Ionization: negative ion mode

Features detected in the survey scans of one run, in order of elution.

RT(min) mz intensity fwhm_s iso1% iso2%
6.01 134.895 8.1e0 4 - -
6.02 573.031 3.0e1 5 - -
6.02 170.834 2.5e1 5 - -
6.02 548.032 2.3e1 6 - -
6.02 625.003 1.9e1 4 - -
6.02 115.919 1.7e1 4 - -
6.02 487.127 1.6e1 4 - -
6.02 875.251 1.2e1 5 - -
6.02 566.988 1.1e1 5 - -
6.02 223.064 5.1e0 4 - -
6.03 353.102 4.2e1 7 - -
6.03 532.029 3.9e1 6 - -
6.03 174.834 1.3e1 5 - -
6.03 520.320 6.2e0 4 - -
6.04 591.030 4.8e1 8 - -
6.04 578.017 2.8e1 3 - -
6.04 542.021 8.1e0 5 - -
6.06 341.104 2.6e1 3 - -
6.07 102.947 2.3e1 4 - -
6.07 115.924 1.8e1 3 - -
6.07 127.867 1.1e1 5 - -
6.11 206.970 9.1e0 4 - -
6.13 174.883 1.1e1 5 - -
6.15 519.325 2.8e1 4 - -
6.15 100.930 1.1e1 7 - -
6.15 146.887 6.1e0 3 - -
6.16 117.926 1.3e1 7 - -
6.16 162.977 1.0e1 5 - -
6.16 112.986 5.1e0 4 - -
6.16 126.872 4.1e0 4 - -
6.16 494.105 1.8e1 3 - -
6.16 168.833 1.6e1 4 - -
6.19 118.989 9.1e0 5 - -
6.20 114.930 6.1e0 4 - -
6.21 126.880 4.1e0 4 - -
6.22 223.052 7.0e0 4 - -
6.23 168.840 1.9e1 4 - -
6.24 136.903 9.7e0 3 - -
6.24 162.987 8.1e0 3 - -
6.25 523.331 9.1e0 4 - -
6.25 522.333 7.1e0 3 - -
6.26 103.925 1.3e1 5 - -
6.26 197.808 1.2e1 2 - -
6.26 561.334 1.2e1 7 - -
6.27 178.980 1.2e1 6 - -
6.27 164.832 9.1e0 4 - -
6.27 593.181 8.1e0 3 - -
6.29 145.935 1.1e1 4 - -
6.29 146.946 8.8e0 4 - -
6.29 138.008 4.1e0 4 - -
6.31 127.869 1.6e1 12 - -
6.32 146.939 1.5e1 4 - -
6.32 134.869 5.1e0 7 - -
6.33 172.829 2.2e1 3 - -
6.33 162.840 1.6e1 4 - -
6.33 157.860 5.1e0 4 - -
6.34 127.872 1.7e1 5 - -
6.34 183.016 1.3e1 3 - -
6.34 112.987 8.5e0 7 - -
6.35 612.113 9.1e0 3 - -
6.35 162.984 9.1e0 4 - -
6.36 173.874 1.4e1 3 - -
6.37 519.308 3.8e1 4 - -
6.37 641.116 3.3e1 7 - -
6.37 640.106 2.9e1 5 - -
6.37 179.107 1.9e1 5 - -
6.37 178.973 6.1e0 3 - -
6.38 103.919 1.6e1 7 - -
6.38 262.858 1.1e1 7 - -
6.38 174.879 7.1e0 3 - -
6.38 122.898 6.7e0 7 - -
6.38 135.118 5.1e0 6 - -
6.38 171.878 4.2e0 4 - -
6.39 476.117 1.4e1 4 - -
6.39 164.841 1.1e1 4 - -
6.39 207.839 9.1e0 4 - -
6.39 563.331 8.8e0 6 - -
6.40 134.985 1.1e1 5 - -
6.41 183.017 1.1e1 4 - -
6.41 118.991 8.1e0 4 - -
6.42 172.835 2.5e1 6 - -
6.42 161.871 1.3e1 5 - -
6.43 123.897 8.1e0 3 - -
6.43 501.303 7.1e0 4 - -
6.45 161.866 1.2e1 5 - -
6.46 168.839 1.5e1 9 - -
6.47 183.009 1.4e1 3 - -
6.47 136.874 1.3e1 3 - -
6.47 128.927 4.1e0 8 - -
6.48 141.862 9.1e0 6 - -
6.49 623.197 5.5e1 6 53 -
6.49 146.935 1.4e1 4 - -
6.49 127.872 1.3e1 7 - -
6.49 478.114 3.3e1 6 - -
6.49 134.982 6.1e0 4 - -
6.50 102.949 2.5e1 30 - -
6.51 103.921 1.2e1 6 - -
6.51 197.812 1.1e1 5 - -
6.51 178.977 6.1e0 4 - -
6.52 162.838 1.9e1 11 - -
6.53 100.931 1.5e1 9 - -
6.53 183.012 1.3e1 3 - -
6.54 137.006 4.4e1 2 - -
6.54 174.826 1.4e1 5 - -
6.55 225.109 1.0e1 5 - -
6.55 122.887 6.1e0 4 - -
6.56 163.851 1.1e1 6 - -
6.56 112.988 5.7e0 7 - -
6.57 172.831 2.5e1 8 - -
6.59 170.835 2.9e1 31 - -
6.59 101.946 7.2e0 4 - -
6.60 117.931 1.3e1 4 - -
6.60 151.886 6.1e0 6 - -
6.60 114.931 7.1e0 6 - -
6.61 182.859 5.1e0 5 - -
6.62 172.833 2.7e1 6 - -
6.63 183.014 1.9e1 6 - -
6.64 117.927 1.4e1 3 - -
6.65 195.812 1.1e1 6 - -
6.65 225.105 4.1e0 3 - -
6.65 187.849 6.1e0 4 - -
6.66 197.810 2.1e1 5 - -
6.66 490.122 1.1e1 5 - -
6.67 174.881 1.4e1 3 - -
6.67 187.843 5.1e0 5 - -
6.68 603.335 2.2e1 9 - -
6.68 173.868 1.6e1 7 - -
6.68 136.876 6.9e0 5 - -
6.69 102.948 2.9e1 40 - -
6.69 134.893 1.2e1 4 - -
6.70 168.838 1.4e1 10 - -
6.70 534.066 1.2e1 3 - -
6.70 190.929 6.3e0 7 - -
6.71 160.845 2.4e1 5 - -
6.71 117.929 1.6e1 5 - -
6.72 100.933 1.4e1 10 - -
6.72 163.863 1.2e1 7 - -
6.73 178.980 7.2e0 4 - -
6.75 115.920 2.4e1 27 - -
6.75 159.868 1.0e1 9 - -
6.76 141.869 8.1e0 3 - -
6.76 174.828 1.3e1 6 - -
6.77 262.863 1.1e1 4 - -
6.78 444.134 6.3e1 9 - -
6.78 136.909 1.2e1 4 - -
6.78 134.985 1.0e1 5 - -
6.78 217.868 7.1e0 5 - -
6.78 605.359 5.1e0 5 - -
6.78 199.856 5.1e0 5 - -
6.79 129.869 4.1e0 5 - -
6.80 162.840 2.2e1 8 - -
6.81 115.923 2.1e1 5 - -
6.82 183.015 1.6e1 9 - -
6.83 195.812 1.3e1 3 - -
6.84 100.928 1.0e1 6 - -
6.85 170.833 3.9e1 20 - -
6.85 128.927 5.1e0 9 - -
6.87 160.843 1.8e1 7 - -
6.88 117.929 1.4e1 11 - -
6.88 118.990 5.0e0 4 - -
6.88 219.845 4.1e0 4 - -
6.89 125.875 2.9e1 20 - -
6.90 137.008 4.8e1 90 - -
6.90 136.898 7.1e0 4 - -
6.91 168.834 1.7e1 5 - -
6.91 146.936 1.3e1 7 - -
6.91 143.109 6.1e0 3 - -
6.92 145.929 1.3e1 8 - -
6.92 134.988 1.2e1 7 - -
6.92 141.873 9.2e0 4 - -
6.93 135.892 4.1e0 4 - -
6.94 172.828 2.4e1 9 - -
6.94 178.978 9.1e0 5 - -
6.95 172.832 2.8e1 17 - -
6.95 101.942 9.1e0 6 - -
6.96 183.011 1.4e1 5 - -
6.96 352.848 5.1e0 4 - -
6.97 176.838 5.6e0 3 - -
6.97 543.336 5.1e0 3 - -
6.97 179.838 4.1e0 7 - -
6.98 141.870 6.1e0 3 - -
6.98 127.871 2.8e1 31 - -
6.98 216.847 4.1e0 5 - -
6.99 115.920 2.1e1 39 - -
6.99 134.985 1.1e1 5 - -
6.99 190.922 6.5e0 4 - -
6.99 469.788 5.1e0 3 - -
7.00 103.918 1.6e1 6 - -
7.00 101.934 7.1e0 3 - -
7.01 164.844 6.6e0 3 - -
7.03 182.852 7.1e0 3 - -
7.03 128.932 4.1e0 4 - -
7.04 159.870 1.6e1 5 - -
7.04 117.932 1.5e1 3 - -
7.04 100.931 1.1e1 3 - -
7.04 162.978 9.1e0 4 - -
7.04 135.896 9.1e0 8 - -
7.04 162.890 8.1e0 2 - -
7.04 129.876 5.6e0 6 - -
7.04 153.873 5.1e0 3 - -
7.05 221.832 5.1e0 4 - -
7.06 183.014 1.3e1 3 - -
7.07 118.920 7.1e0 3 - -
7.08 117.927 1.3e1 3 - -
7.08 118.995 9.1e0 4 - -
7.08 492.103 7.1e0 3 - -
7.09 143.863 7.1e0 7 - -
7.09 251.813 5.1e0 3 - -
7.09 199.798 7.1e0 5 - -
7.10 170.836 2.8e1 3 - -
7.10 163.857 1.2e1 7 - -
7.11 206.972 7.0e0 4 - -
7.11 179.849 6.1e0 4 - -
7.13 145.929 1.6e1 4 - -
7.13 164.840 1.0e1 5 - -
7.13 157.861 4.1e0 4 - -
7.13 153.875 4.1e0 4 - -
7.14 115.923 2.3e1 4 - -
7.14 103.917 1.3e1 2 - -
7.15 136.873 8.1e0 11 - -
7.15 178.868 5.9e0 4 - -
7.16 114.937 8.3e0 5 - -
7.16 135.899 6.2e0 6 - -
7.17 205.841 5.1e0 5 - -
7.17 217.867 4.1e0 6 - -
7.18 103.925 1.3e1 3 - -
7.18 173.866 1.3e1 5 - -
7.19 197.807 2.5e1 6 - -
7.20 195.813 2.1e1 4 - -
7.20 174.830 1.4e1 7 - -
7.20 118.922 6.1e0 6 - -
7.21 178.973 1.0e1 5 - -
7.21 101.939 9.1e0 3 - -
7.21 229.021 6.7e0 4 - -
7.21 112.982 4.1e0 9 - -
7.22 199.809 1.0e1 5 - -
7.22 134.986 9.3e0 4 - -
7.22 196.865 4.1e0 5 - -
7.22 274.845 4.1e0 5 - -
7.23 162.838 2.7e1 10 - -
7.24 184.859 6.1e0 4 - -
7.25 180.854 9.1e0 5 - -
7.25 136.899 8.1e0 6 - -
7.26 195.806 2.6e1 5 - -
7.26 168.835 2.5e1 4 - -
7.26 138.013 4.1e0 4 - -
7.26 160.842 3.0e1 15 - -
7.26 102.951 2.6e1 11 - -
7.28 134.889 1.4e1 5 - -
7.28 117.930 1.4e1 12 - -
7.28 162.985 8.1e0 10 - -
7.28 123.900 5.7e0 5 - -
7.29 146.937 1.3e1 5 - -
7.30 183.015 1.1e1 4 - -
7.30 129.869 7.1e0 9 - -
7.30 152.899 5.1e0 9 - -
7.31 141.867 1.3e1 5 - -
7.31 145.930 9.1e0 9 - -
7.32 101.946 1.1e1 3 - -
7.33 143.866 1.0e1 5 - -
7.33 122.893 9.1e0 8 - -
7.33 476.096 7.1e0 6 - -
7.33 207.924 5.1e0 3 - -
7.34 103.922 1.6e1 10 - -
7.34 164.830 8.1e0 4 - -
7.35 186.879 4.4e0 4 - -
7.37 162.838 3.4e1 8 - -
7.37 199.805 1.5e1 3 - -
7.38 170.835 3.7e1 9 - -
7.39 197.806 3.0e1 17 - -
7.39 174.832 1.2e1 4 - -
7.39 207.838 1.0e1 5 - -
7.40 127.872 2.9e1 6 - -
7.40 195.811 2.5e1 18 - -
7.40 163.872 7.2e0 4 - -
7.41 112.982 4.9e0 8 - -
7.42 172.832 3.4e1 20 - -
7.42 134.985 1.1e1 4 - -
7.42 206.971 1.0e1 7 - -
7.42 129.939 5.1e0 4 - -
7.42 218.864 8.1e0 6 - -
7.42 178.977 6.1e0 5 - -
7.43 146.941 1.5e1 8 - -
7.43 206.971 1.0e1 7 - -
7.44 102.949 2.7e1 13 - -
7.45 429.804 8.1e0 4 - -
7.45 215.865 6.1e0 2 - -
7.46 199.805 1.6e1 3 - -
7.46 114.942 6.0e0 5 - -
7.47 115.918 2.0e1 3 - -
7.47 141.864 9.1e0 5 - -
7.47 242.170 8.1e0 3 - -
7.47 136.877 6.1e0 5 - -
7.47 542.730 6.1e0 2 - -
7.48 143.861 5.4e0 3 - -
7.48 100.931 1.3e1 4 - -
7.48 163.846 1.0e1 6 - -
7.48 155.869 7.1e0 7 - -
7.48 126.879 7.1e0 3 - -
7.48 128.931 6.3e0 6 - -
7.49 174.833 1.2e1 6 - -
7.49 270.858 4.1e0 8 - -
7.50 161.860 1.3e1 6 - -
7.51 183.010 1.5e1 4 - -
7.51 476.094 5.1e0 5 - -
7.52 103.919 1.2e1 5 - -
7.53 457.786 5.1e0 4 - -
7.53 117.927 2.0e1 5 - -
7.53 174.828 1.7e1 6 - -
7.53 135.903 8.1e0 3 - -
7.53 188.904 5.1e0 3 - -
7.54 125.874 4.3e1 52 - -
7.54 151.882 5.1e0 4 - -
7.54 206.821 4.1e0 5 - -
7.56 127.870 3.0e1 9 - -
7.56 145.932 1.3e1 13 - -
7.57 172.833 3.2e1 4 - -
7.57 134.889 1.6e1 4 - -
7.58 157.870 6.1e0 3 - -
7.59 162.838 2.9e1 12 - -
7.59 205.837 7.1e0 6 - -
7.59 177.847 7.1e0 4 - -
7.59 172.879 4.9e0 3 - -
7.59 102.946 3.3e1 8 - -
7.59 134.873 9.1e0 3 - -
7.60 117.923 1.0e1 6 - -
7.60 141.867 1.0e1 5 - -
7.61 197.806 2.1e1 6 - -
7.61 174.863 9.1e0 4 - -
7.62 218.863 7.1e0 5 - -
7.62 126.883 6.9e0 4 - -
7.63 100.927 1.5e1 5 - -
7.63 103.923 1.1e1 3 - -
7.63 136.898 7.1e0 6 - -
7.65 143.864 1.1e1 10 - -
7.65 135.900 8.7e0 4 - -
7.67 172.831 2.6e1 8 - -
7.68 183.016 1.6e1 5 - -
7.68 174.832 1.1e1 4 - -
7.68 178.980 7.1e0 5 - -
7.70 100.933 1.5e1 7 - -
7.70 229.019 5.1e0 5 - -
7.71 122.891 1.1e1 7 - -
7.71 114.933 7.1e0 4 - -
7.72 160.840 3.2e1 8 - -
7.72 197.811 2.1e1 5 - -
7.72 118.930 7.6e0 3 - -
7.73 183.012 1.1e1 9 - -
7.73 603.336 4.1e0 4 - -
7.74 172.827 2.5e1 4 - -
7.74 129.868 6.1e0 5 - -
7.75 179.843 4.1e0 5 - -
7.75 164.839 1.5e1 7 - -
7.75 218.870 1.2e1 10 - -
7.75 173.890 6.5e0 4 - -
7.76 102.946 2.4e1 4 - -
7.76 199.806 1.2e1 3 - -
7.77 170.833 3.9e1 16 - -
7.77 162.838 2.6e1 4 - -
7.77 469.271 6.1e0 3 - -
7.78 206.829 5.1e0 3 - -
7.79 146.935 1.6e1 8 - -
7.79 173.870 1.5e1 2 - -
7.79 134.899 5.9e0 5 - -
7.79 188.853 5.1e0 3 - -
7.80 160.843 3.3e1 14 - -
7.80 117.929 2.1e1 11 - -
7.80 195.815 2.0e1 5 - -
7.80 128.922 4.1e0 5 - -
7.80 102.948 2.7e1 31 - -
7.81 161.859 1.3e1 4 - -
7.83 190.929 7.1e0 3 - -
7.83 177.861 6.1e0 4 - -
7.83 126.883 5.1e0 4 - -
7.85 123.910 5.1e0 6 - -
7.86 168.840 2.5e1 10 - -
7.86 164.837 9.1e0 5 - -
7.87 115.921 3.2e1 11 - -
7.87 173.872 1.4e1 4 - -
7.87 176.829 5.1e0 4 - -
7.88 195.810 2.6e1 10 - -
7.89 101.949 5.1e0 4 - -
7.90 125.873 3.7e1 6 - -
7.91 114.942 9.5e0 4 - -
7.92 100.933 1.2e1 8 - -
7.92 252.838 7.1e0 5 - -
7.94 218.867 1.3e1 5 - -
7.94 159.870 1.2e1 6 - -
7.94 135.905 9.9e0 3 - -
7.95 146.932 1.1e1 3 - -
7.95 217.858 7.6e0 10 - -
7.96 168.841 2.6e1 3 - -
7.97 129.871 8.1e0 4 - -
7.97 125.876 3.5e1 4 - -
7.97 162.982 1.5e1 4 - -
7.99 162.841 3.0e1 18 - -
7.99 161.867 1.9e1 5 - -
7.99 174.827 6.9e0 4 - -
8.00 114.936 1.8e1 4 - -
8.00 152.897 6.1e0 6 - -
